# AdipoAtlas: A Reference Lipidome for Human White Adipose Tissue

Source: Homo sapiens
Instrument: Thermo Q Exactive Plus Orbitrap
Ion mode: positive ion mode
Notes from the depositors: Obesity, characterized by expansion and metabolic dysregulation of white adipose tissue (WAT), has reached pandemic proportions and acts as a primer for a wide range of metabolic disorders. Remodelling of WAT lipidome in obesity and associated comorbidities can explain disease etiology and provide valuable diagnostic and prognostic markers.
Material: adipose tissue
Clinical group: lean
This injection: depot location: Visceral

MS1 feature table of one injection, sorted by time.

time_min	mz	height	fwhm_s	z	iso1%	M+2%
0.43	215.095	6.7e5	4	-	-	-
0.44	100.076	2.5e6	6	-	-	-
0.44	149.023	1.1e6	17	-	-	-
0.44	207.032	6.7e5	8	-	-	-
0.44	107.086	5.9e5	29	-	-	-
0.45	225.043	4.0e6	6	-	-	-
0.45	159.030	3.2e6	8	1	3	-
0.45	160.023	2.2e6	4	-	-	-
0.45	215.089	2.1e6	5	-	-	-
0.45	170.027	1.6e6	8	-	-	-
0.45	298.082	9.9e5	29	-	-	-
0.45	114.074	7.3e5	28	1	8	-
0.45	127.112	6.3e5	4	-	-	-
0.45	101.060	5.7e5	4	-	-	-
0.46	214.085	2.0e6	5	-	-	-
0.46	208.043	6.9e5	6	1	14	-
0.47	214.070	1.8e6	11	1	16	-
0.48	115.076	6.0e5	3	-	-	-
0.49	141.959	3.3e6	4	-	-	-
0.49	214.085	2.3e6	8	-	-	-
0.49	214.096	2.0e6	3	-	-	-
0.49	217.089	1.9e6	30	-	-	-
0.49	216.096	1.7e6	29	-	-	-
0.49	140.996	1.1e6	2	-	-	-
0.49	102.092	9.0e5	2	-	-	-
0.49	118.065	8.0e5	3	-	-	-
0.49	214.097	6.7e5	3	-	-	-
0.50	111.092	4.5e6	2	-	-	-
0.50	259.147	2.4e6	2	1	14	-
0.50	102.128	2.2e6	2	-	-	-
0.50	171.186	1.6e6	2	-	-	-
0.50	182.985	1.1e6	4	-	-	-
0.50	115.123	9.0e5	2	-	-	-
0.50	100.113	8.7e5	2	-	-	-
0.50	114.092	7.1e5	5	-	-	-
0.50	173.201	6.1e5	2	-	-	-
0.51	100.076	5.0e6	4	-	-	-
0.53	102.092	2.8e6	3	-	-	-
0.56	102.092	3.4e6	2	1	5	-
0.56	125.986	1.5e6	9	-	-	-
0.56	210.058	1.4e6	57	-	-	-
0.57	118.065	2.2e6	8	-	-	-
0.65	102.092	2.7e6	16	-	-	-
0.67	125.986	1.4e6	3	1	5	-
0.67	177.055	5.8e5	19	-	-	-
0.69	141.000	2.9e6	8	-	-	-
0.69	118.065	2.1e6	6	1	11	-
0.69	220.935	5.5e5	22	-	-	-
0.70	101.080	5.7e5	13	-	-	-
0.73	146.980	4.3e6	20	-	-	-
0.73	125.986	1.5e6	6	-	-	-
0.74	114.092	7.2e5	12	-	-	-
0.74	288.922	6.6e5	22	-	-	-
0.81	141.000	2.8e6	2	-	-	-
0.81	214.095	7.4e5	10	-	-	-
0.82	103.956	1.2e6	7	-	-	-
0.83	102.092	2.3e6	45	-	-	-
0.83	167.013	9.9e5	22	1	7	-
0.85	125.986	1.5e6	6	-	-	-
0.94	503.795	1.4e6	7	-	-	-
0.94	437.756	9.8e5	9	-	-	-
0.94	485.781	9.5e5	6	-	-	-
0.94	441.755	6.8e5	4	-	-	-
0.94	617.859	6.8e5	7	-	-	-
0.95	468.959	4.7e6	9	3	91	-
0.95	569.333	2.9e6	7	2	65	-
0.95	525.307	2.8e6	8	-	-	-
0.95	563.346	2.2e6	8	2	40	-
0.95	430.766	1.7e6	8	-	-	-
0.95	415.241	1.7e6	6	-	-	-
0.95	453.281	9.3e5	7	-	-	-
0.95	502.970	7.8e5	6	-	-	-
0.95	542.336	2.4e6	8	3	79	-
0.95	132.077	2.1e6	11	-	-	-
0.95	557.012	1.7e6	6	3	86	-
0.95	613.861	1.5e6	6	-	-	-
0.95	657.385	1.4e6	8	2	57	-
0.95	514.638	1.3e6	4	3	124	-
0.95	679.398	1.1e6	9	-	-	-
0.95	206.894	1.0e6	4	-	-	-
0.95	573.833	1.0e6	9	2	62	-
0.95	527.784	9.9e5	5	-	-	-
0.95	107.967	9.9e5	5	-	-	-
0.95	529.807	9.8e5	7	-	-	-
0.95	488.270	9.3e5	10	-	-	-
0.95	342.869	9.3e5	3	-	-	-
0.95	463.284	9.1e5	4	3	74	-
0.95	595.846	9.0e5	6	-	-	-
0.95	572.022	8.6e5	6	-	-	-
0.95	279.155	6.6e5	12	-	-	-
0.95	386.740	6.4e5	9	-	-	-
0.95	448.608	6.2e5	9	-	-	-
0.95	531.817	5.7e5	4	-	-	-
0.96	317.143	5.8e6	8	1	12	83
0.96	498.310	5.6e6	7	3	69	-
0.96	352.897	4.7e6	5	-	-	-
0.96	420.885	4.3e6	4	-	-	-
0.96	694.422	4.1e6	8	2	78	-
0.96	454.284	4.1e6	8	3	66	-
0.96	630.860	3.7e6	4	2	48	-
